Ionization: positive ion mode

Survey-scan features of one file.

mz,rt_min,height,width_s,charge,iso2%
555.552,4.03,2.5e4,2,-,-
700.937,4.03,2.5e4,3,-,-
564.557,4.03,2.3e4,3,-,-
696.676,4.03,2.2e4,2,-,-
920.889,4.03,2.2e4,2,3,-
560.348,4.03,1.9e4,3,-,-
555.753,4.03,1.8e4,2,-,-
568.359,4.03,1.6e4,3,-,-
565.149,4.03,1.4e4,2,-,-
559.558,4.03,1.2e4,2,-,-
581.151,4.03,9.6e3,2,-,-
556.743,4.03,8.8e3,2,-,-
572.146,4.03,7.7e3,2,-,-
560.548,4.03,7.7e3,2,-,-
922.875,4.03,6.7e3,2,-,-
690.433,4.03,6.5e3,2,-,-
572.343,4.03,6.5e3,2,-,-
699.410,4.03,5.8e3,2,-,-
257.979,4.03,5.6e3,4,-,-
573.731,4.03,5.4e3,2,-,-
706.183,4.03,4.5e4,3,2,-
569.752,4.03,3.4e4,2,-,-
935.564,4.03,2.9e4,3,3,-
706.933,4.03,2.3e4,2,2,-
707.681,4.03,2.1e4,2,-,-
564.157,4.03,2.0e4,3,-,-
565.347,4.03,1.8e4,2,1,-
565.549,4.03,1.2e4,2,-,-
700.687,4.03,1.2e4,2,2,-
564.760,4.03,1.1e4,2,-,-
937.550,4.03,1.1e4,2,-,-
701.437,4.03,9.3e3,2,-,-
590.155,4.03,9.0e3,2,-,-
580.953,4.03,8.6e3,3,-,-
557.542,4.03,8.5e3,1,-,-
708.179,4.03,6.9e3,1,-,-
561.344,4.03,6.9e3,2,-,-
554.141,4.03,5.8e3,2,-,-
721.921,4.03,4.7e3,1,-,-
950.240,4.04,3.3e4,2,3,-
